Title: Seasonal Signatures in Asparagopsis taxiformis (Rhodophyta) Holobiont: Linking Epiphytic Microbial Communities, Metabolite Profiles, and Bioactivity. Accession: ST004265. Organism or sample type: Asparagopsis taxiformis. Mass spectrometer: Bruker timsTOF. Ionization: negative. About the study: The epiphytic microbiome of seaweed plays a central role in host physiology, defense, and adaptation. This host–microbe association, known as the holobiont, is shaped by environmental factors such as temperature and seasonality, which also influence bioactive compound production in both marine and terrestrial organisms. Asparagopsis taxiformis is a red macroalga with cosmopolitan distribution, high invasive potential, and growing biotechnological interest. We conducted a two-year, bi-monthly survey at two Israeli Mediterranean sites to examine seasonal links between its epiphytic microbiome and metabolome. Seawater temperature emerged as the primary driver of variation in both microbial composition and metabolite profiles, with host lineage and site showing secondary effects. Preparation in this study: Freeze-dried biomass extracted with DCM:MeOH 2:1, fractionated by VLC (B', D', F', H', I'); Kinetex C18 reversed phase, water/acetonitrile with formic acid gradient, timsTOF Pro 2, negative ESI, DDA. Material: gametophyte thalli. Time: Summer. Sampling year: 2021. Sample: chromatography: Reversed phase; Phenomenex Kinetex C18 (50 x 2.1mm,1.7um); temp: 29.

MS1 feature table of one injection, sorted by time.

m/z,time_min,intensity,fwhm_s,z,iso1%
423.260,10.13,3.1e3,11,-,-
165.041,10.13,3.0e3,23,-,-
423.420,10.13,1.4e3,42,-,-
481.302,10.16,2.9e3,121,-,-
221.155,10.16,1.8e3,45,-,-
495.316,10.16,1.4e3,47,-,-
687.482,10.19,1.4e3,11,-,-
616.285,10.22,2.5e3,8,-,-
244.828,10.22,1.1e3,11,-,-
686.476,10.26,1.5e3,13,-,-
733.509,10.29,2.1e3,9,-,-
419.320,10.32,3.0e3,11,-,-
897.493,10.32,2.1e3,17,-,-
913.505,10.32,2.1e3,26,-,-
339.236,10.32,2.0e3,209,-,-
129.056,10.32,1.4e3,23,-,-
223.028,10.35,2.0e3,25,-,-
750.415,10.35,1.7e3,15,-,-
463.272,10.35,1.5e3,36,-,-
367.262,10.38,2.8e3,51,-,-
391.358,10.38,2.0e3,30,-,-
367.357,10.38,1.9e3,19,-,-
352.205,10.38,1.7e3,76,-,-
737.440,10.41,3.3e3,57,-,-
749.455,10.41,2.9e3,55,1,48
688.961,10.41,1.3e3,15,-,-
633.287,10.41,1.2e3,17,-,-
885.570,10.44,3.2e3,9,-,-
489.379,10.44,1.9e3,43,-,-
691.433,10.44,1.8e3,53,-,-
361.257,10.44,1.3e3,21,-,-
688.196,10.44,1.1e3,15,-,-
751.454,10.48,3.4e3,57,1,48
735.440,10.48,3.3e3,49,-,-
725.412,10.48,2.6e3,49,1,51
871.556,10.48,2.2e3,8,-,-
596.385,10.48,2.0e3,55,-,-
381.195,10.48,1.3e3,17,-,-
688.427,10.48,1.2e3,19,-,-
961.607,10.51,2.3e3,9,-,-
804.575,10.51,1.8e3,55,-,-
899.489,10.51,1.7e3,26,-,-
594.509,10.51,1.6e3,8,-,-
688.352,10.51,1.5e3,17,-,-
294.179,10.51,1.3e3,17,-,-
951.579,10.54,3.2e3,11,-,-
622.311,10.54,3.0e3,15,-,-
616.285,10.54,2.7e3,8,-,-
498.297,10.54,2.0e3,15,-,-
789.563,10.54,1.7e3,8,-,-
699.503,10.54,1.7e3,9,-,-
669.406,10.54,1.3e3,42,-,-
703.333,10.54,1.2e3,15,-,-
459.347,10.57,2.8e3,8,-,-
811.511,10.57,2.6e3,9,-,-
641.502,10.57,1.9e3,66,-,-
523.336,10.60,1.9e3,93,-,-
599.285,10.60,1.5e3,9,-,-
681.320,10.60,1.5e3,21,-,-
171.139,10.60,1.3e3,23,-,-
363.185,10.63,3.3e3,106,-,-
487.364,10.63,1.8e3,59,-,-
275.054,10.63,1.6e3,64,-,-
689.102,10.63,1.3e3,15,3,160
473.282,10.63,1.3e3,21,-,-
549.422,10.66,3.1e3,89,-,-
239.061,10.66,2.7e3,23,-,-
947.776,10.66,2.2e3,76,-,-
308.197,10.66,1.8e3,28,-,-
724.456,10.66,1.8e3,76,-,-
688.950,10.66,1.4e3,19,-,-
171.139,10.66,1.3e3,23,-,-
595.455,10.70,2.2e3,11,-,-
720.406,10.70,2.1e3,8,-,-
682.626,10.70,1.8e3,28,-,-
736.443,10.70,1.6e3,32,-,-
715.548,10.70,1.6e3,19,-,-
638.286,10.70,1.5e3,13,-,-
688.922,10.70,1.4e3,15,-,-
689.077,10.70,1.2e3,8,-,-
708.249,10.73,3.2e3,11,-,-
759.617,10.73,3.0e3,73,-,-
779.583,10.73,2.6e3,38,-,-
145.032,10.73,2.5e3,66,-,-
756.383,10.73,2.3e3,9,-,-
653.358,10.73,2.1e3,51,-,-
683.422,10.73,1.6e3,30,-,-
692.282,10.73,1.6e3,11,-,-
612.383,10.73,1.5e3,35,-,-
526.312,10.73,1.4e3,40,-,-
684.292,10.76,2.1e3,51,-,-
734.432,10.76,1.2e3,15,-,-
741.643,10.79,3.2e3,39,-,-
365.218,10.79,3.1e3,77,-,-
947.369,10.79,3.1e3,15,-,-
725.517,10.79,3.1e3,9,-,-
1175.774,10.79,3.0e3,15,1,77
650.513,10.79,2.7e3,11,1,57
755.529,10.79,2.5e3,69,-,-
971.412,10.79,2.4e3,15,-,-
357.246,10.79,2.1e3,155,-,-
657.457,10.79,2.0e3,51,-,-
199.170,10.79,1.9e3,112,-,-
753.547,10.79,1.8e3,37,-,-
299.223,10.79,1.7e3,17,-,-
957.398,10.79,1.7e3,13,-,-
154.947,10.82,3.1e3,50,-,-
311.117,10.82,2.8e3,85,-,-
555.309,10.82,2.7e3,83,-,-
661.578,10.82,2.7e3,39,-,-
779.516,10.82,2.7e3,31,-,-
732.591,10.82,2.6e3,15,-,-
647.306,10.82,2.6e3,59,-,-
493.391,10.82,2.5e3,55,-,-
527.446,10.82,2.3e3,75,-,-
949.367,10.82,2.3e3,13,-,-
601.355,10.82,2.2e3,83,-,-
808.278,10.82,2.1e3,50,-,-
773.632,10.82,2.1e3,53,-,-
696.614,10.82,2.0e3,11,-,-
433.263,10.82,1.9e3,96,-,-
755.425,10.82,1.7e3,42,-,-
468.235,10.82,1.7e3,32,-,-
487.400,10.82,1.6e3,40,-,-
720.553,10.82,1.6e3,21,-,-
459.348,10.82,1.6e3,11,-,-
435.296,10.82,1.5e3,9,-,-
761.573,10.85,3.0e3,71,-,-
597.312,10.85,2.8e3,7,-,-
611.382,10.85,2.8e3,72,-,-
425.185,10.85,2.7e3,68,-,-
695.485,10.85,2.5e3,24,-,-
625.398,10.85,2.4e3,76,-,-
599.301,10.85,2.1e3,13,-,-
299.259,10.85,2.0e3,117,-,-
749.542,10.85,1.9e3,49,-,-
461.349,10.85,1.7e3,53,-,-
339.200,10.85,1.6e3,31,-,-
671.295,10.85,1.6e3,19,-,-
623.403,10.85,1.5e3,25,-,-
605.446,10.85,1.5e3,53,-,-
196.843,10.89,3.2e3,49,-,-
357.320,10.89,3.0e3,59,-,-
553.311,10.89,2.7e3,111,-,-
692.578,10.89,2.6e3,81,-,-
659.378,10.89,2.4e3,75,1,59
129.056,10.89,1.8e3,34,-,-
737.561,10.89,1.7e3,24,-,-
313.113,10.89,1.6e3,43,-,-
359.262,10.89,1.5e3,72,-,-
899.474,10.92,2.5e3,20,-,-
486.272,10.92,2.5e3,74,-,-
598.369,10.92,2.5e3,81,-,-
163.043,10.92,2.2e3,42,-,-
569.282,10.92,2.1e3,69,-,-
196.910,10.92,2.0e3,54,-,-
725.501,10.92,1.8e3,23,-,-
211.921,10.92,1.7e3,32,-,-
789.563,10.92,1.6e3,7,-,-
320.998,10.92,1.6e3,7,-,-
419.302,10.92,1.6e3,18,-,-
596.378,10.95,3.0e3,60,-,-
237.098,10.95,2.9e3,81,-,-
511.259,10.95,2.4e3,101,-,-
325.184,10.95,2.2e3,29,-,-
669.406,10.95,1.7e3,31,-,-
537.350,10.95,1.6e3,53,-,-
847.636,10.95,1.6e3,31,-,-
660.287,10.98,3.2e3,9,-,-
383.174,10.98,3.1e3,88,-,-
531.372,10.98,3.0e3,87,1,54
833.676,10.98,2.9e3,82,-,-
198.840,10.98,2.6e3,47,-,-
709.488,10.98,2.1e3,22,-,-
779.584,10.98,2.0e3,29,1,71
688.890,10.98,1.4e3,19,-,-
688.866,10.98,1.4e3,17,-,-
580.304,11.01,3.3e3,9,-,-
975.620,11.01,3.0e3,11,-,-
705.498,11.01,1.9e3,15,-,-
631.460,11.01,1.5e3,15,-,-
609.351,11.01,1.4e3,34,-,-
525.310,11.04,3.3e3,84,-,-
141.017,11.04,3.1e3,57,-,-
845.636,11.04,3.0e3,55,1,74
443.141,11.04,2.8e3,84,-,-
717.573,11.04,2.7e3,10,-,-
253.093,11.04,2.7e3,70,-,-
762.576,11.04,1.8e3,76,-,-
395.389,11.04,1.8e3,23,-,-
221.155,11.04,1.7e3,17,-,-
666.239,11.04,1.7e3,44,-,-
607.371,11.04,1.7e3,75,-,-
799.647,11.04,1.5e3,21,-,-
748.545,11.04,1.5e3,9,-,-
688.221,11.04,1.3e3,16,-,-
130.993,11.04,1.2e3,14,-,-
355.321,11.07,3.3e3,102,-,-
719.549,11.07,3.1e3,55,-,-
586.361,11.07,2.6e3,89,-,-
732.437,11.07,2.0e3,74,-,-
731.627,11.07,2.0e3,57,-,-
144.965,11.07,1.9e3,81,-,-
763.575,11.07,1.9e3,70,-,-
691.520,11.07,1.8e3,83,-,-
680.376,11.07,1.8e3,13,-,-
657.335,11.07,1.7e3,35,-,-
669.604,11.07,1.6e3,43,-,-
756.530,11.07,1.6e3,20,-,-
341.174,11.07,1.5e3,21,-,-
265.148,11.07,1.4e3,14,-,-
285.244,11.07,1.3e3,25,-,-
721.546,11.09,2.4e3,57,-,-
629.368,11.09,2.4e3,69,-,-
760.619,11.09,2.4e3,60,-,-
770.487,11.09,2.3e3,91,-,-
631.366,11.09,1.4e3,25,-,-
539.391,11.12,3.2e3,75,-,-
733.434,11.12,2.2e3,74,-,-
935.452,11.12,2.2e3,7,-,-
681.490,11.12,1.9e3,49,-,-
948.778,11.12,1.8e3,65,-,-
361.258,11.12,1.7e3,40,-,-
420.152,11.12,1.7e3,100,-,-
841.602,11.14,3.1e3,19,1,59
723.454,11.14,2.9e3,93,-,-
688.268,11.14,2.8e3,12,-,-
538.395,11.14,2.8e3,78,-,-
735.526,11.14,2.7e3,75,1,64
698.377,11.14,2.1e3,29,-,-
688.450,11.14,1.7e3,18,-,-
599.369,11.14,1.5e3,23,-,-
661.375,11.14,1.4e3,25,-,-
827.587,11.17,2.6e3,17,1,52
659.429,11.17,2.0e3,6,-,-
840.477,11.17,1.8e3,20,-,-
599.490,11.17,1.5e3,21,-,-
850.504,11.17,1.3e3,11,-,-
817.560,11.19,2.9e3,17,1,63
421.148,11.19,2.6e3,111,-,-
730.575,11.19,2.0e3,11,-,-
755.562,11.19,1.8e3,23,-,-
554.478,11.19,1.8e3,7,-,-
232.925,11.21,2.2e3,20,-,-
469.228,11.21,1.8e3,22,-,-
772.377,11.21,1.7e3,6,-,-
367.261,11.21,1.4e3,9,-,-
641.504,11.21,1.3e3,12,-,-
688.963,11.21,1.3e3,15,-,-
689.220,11.21,1.2e3,12,-,-
292.892,11.24,2.0e3,17,-,-
736.400,11.24,2.0e3,7,-,-
673.482,11.24,1.5e3,11,-,-
447.235,11.24,1.5e3,42,-,-
688.819,11.24,1.4e3,14,-,-
688.920,11.24,1.3e3,12,-,-
320.998,11.26,2.4e3,9,-,-
410.408,11.26,1.9e3,17,-,-
797.541,11.26,1.5e3,16,-,-
688.153,11.26,1.4e3,11,-,-
787.509,11.26,1.4e3,16,-,-
688.130,11.26,1.3e3,14,-,-
666.302,11.29,3.2e3,11,-,-
536.295,11.29,3.2e3,11,-,-
345.016,11.29,2.5e3,8,-,-
456.269,11.29,2.5e3,9,-,-
703.300,11.29,1.9e3,19,-,-
688.094,11.29,1.8e3,8,-,-
687.952,11.29,1.6e3,11,-,-
618.301,11.29,1.6e3,7,-,-
688.052,11.29,1.3e3,8,-,-
420.187,11.29,1.1e3,9,-,-
332.295,11.32,3.2e3,10,-,-
314.893,11.32,1.3e3,14,-,-
674.478,11.35,1.6e3,19,-,-
790.276,11.35,1.3e3,8,-,-
351.009,11.37,2.3e3,11,-,-
804.291,11.37,2.1e3,15,-,-
325.009,11.39,1.7e3,12,-,-
325.311,11.40,2.2e3,21,-,-
976.385,11.40,1.5e3,7,-,-
983.414,11.42,1.4e3,8,-,-
261.134,11.44,3.0e3,14,-,-
316.889,11.45,2.8e3,19,-,-
997.429,11.47,2.1e3,17,-,-
374.860,11.47,1.8e3,13,-,-
254.926,11.49,1.3e3,9,-,-
555.354,11.51,1.7e3,44,-,-
379.851,11.51,1.4e3,7,-,-
974.385,11.53,1.7e3,13,-,-
234.920,11.55,2.8e3,30,-,-
119.035,11.55,1.5e3,12,-,-
438.817,11.57,1.7e3,10,-,-
811.555,11.57,1.6e3,18,-,-
440.813,11.59,3.2e3,23,-,-
493.390,11.59,1.6e3,8,-,-
491.229,11.61,2.4e3,20,-,-
460.820,11.61,2.2e3,16,-,-
458.824,11.61,1.8e3,8,-,-
787.511,11.61,1.4e3,8,-,-
383.008,11.63,1.3e3,17,-,-
332.287,11.65,2.8e3,16,-,-
174.954,11.65,2.5e3,28,-,-
493.225,11.67,3.1e3,13,-,-
323.042,11.67,1.6e3,14,-,-
404.844,11.69,3.2e3,12,-,-
555.187,11.69,3.1e3,12,-,-
682.332,11.69,2.3e3,22,-,-
182.937,11.69,2.1e3,11,-,-
662.327,11.69,1.5e3,11,-,-
387.000,11.71,3.3e3,12,-,-
180.928,11.71,3.1e3,14,-,-
262.909,11.71,2.7e3,11,-,-
406.840,11.71,2.6e3,8,-,-
268.928,11.71,2.4e3,9,-,-
553.191,11.71,2.3e3,12,-,-
243.069,11.71,2.0e3,16,-,-
473.218,11.71,1.9e3,15,-,-
526.774,11.71,1.8e3,9,-,-
444.971,11.71,1.7e3,9,-,-
238.887,11.71,1.3e3,16,-,-
524.778,11.73,2.8e3,17,-,-
156.943,11.73,2.4e3,30,-,-
260.913,11.73,2.2e3,13,-,-
323.876,11.73,1.9e3,12,-,-
402.849,11.73,1.8e3,9,-,-
303.036,11.75,3.4e3,23,-,-
299.878,11.75,2.2e3,22,-,-
522.782,11.75,1.9e3,17,-,-
264.905,11.75,1.5e3,6,-,-
301.874,11.76,2.7e3,18,-,-
179.944,11.76,2.6e3,18,-,-
258.918,11.76,2.2e3,26,-,-
446.797,11.76,1.7e3,7,-,-
444.806,11.76,1.6e3,14,-,-
527.206,11.78,2.0e3,23,-,-
458.823,11.78,1.6e3,7,-,-
241.907,11.78,1.6e3,24,-,-
525.210,11.80,2.3e3,22,-,-
316.889,11.82,3.3e3,12,-,-
471.223,11.82,1.9e3,24,-,-
438.818,11.82,1.7e3,10,-,-
256.922,11.84,2.8e3,13,-,-
136.892,11.84,1.8e3,36,-,-
290.903,11.84,1.8e3,7,-,-
254.926,11.86,2.1e3,8,-,-
158.926,11.86,1.5e3,5,-,-
381.013,11.86,1.4e3,10,-,-
374.859,11.87,2.6e3,9,-,-
314.893,11.87,1.9e3,7,-,-
617.145,11.87,1.5e3,9,-,-
200.891,11.87,1.3e3,9,-,-
138.875,11.91,1.8e3,7,-,-
234.921,11.91,1.6e3,10,-,-
304.857,11.93,1.9e3,11,-,-
198.894,11.93,1.4e3,13,-,-
344.850,11.93,1.4e3,6,-,-
276.875,11.96,2.9e3,21,-,-
116.972,11.96,2.3e3,23,-,-
120.949,11.98,2.0e3,24,-,-
130.952,11.98,1.9e3,17,-,-
288.888,11.98,1.9e3,19,-,-
248.895,11.98,1.9e3,15,-,-
486.060,11.98,1.5e3,25,-,-
508.055,12.00,2.4e3,33,-,-
472.179,12.00,2.2e3,9,-,-
188.905,12.02,2.7e3,41,-,-
469.179,12.02,1.7e3,9,-,-
473.178,12.03,2.8e3,12,-,-
354.859,12.03,2.5e3,19,-,-
474.178,12.03,1.9e3,9,-,-
242.873,12.05,2.9e3,16,-,-
498.818,12.05,1.3e3,18,-,-
239.871,12.07,3.1e3,17,-,-
156.895,12.07,2.6e3,16,-,-
394.852,12.07,1.7e3,19,-,-
158.893,12.07,1.6e3,14,-,-
160.892,12.10,2.9e3,16,-,-
236.870,12.10,2.4e3,17,-,-
216.934,12.12,2.4e3,24,-,-
322.898,12.12,2.2e3,14,-,-
164.896,12.12,1.9e3,19,-,-
161.894,12.12,1.8e3,18,-,-
256.926,12.12,1.5e3,16,-,-
184.968,12.14,1.6e3,29,-,-
159.894,12.16,2.7e3,21,-,-
540.820,12.16,2.0e3,30,-,-
534.819,12.16,1.8e3,27,-,-
468.853,12.16,1.4e3,12,-,-
546.824,12.18,2.8e3,29,-,-
244.906,12.18,2.4e3,61,-,-
579.811,12.18,1.6e3,21,-,-
414.865,12.18,1.2e3,7,-,-
350.869,12.20,3.4e3,41,-,-
456.834,12.20,2.5e3,33,-,-
362.890,12.20,2.2e3,22,-,-
632.792,12.20,1.3e3,15,-,-
824.724,12.22,2.9e3,24,-,-
428.860,12.22,2.4e3,20,-,-
408.855,12.22,1.8e3,19,-,-
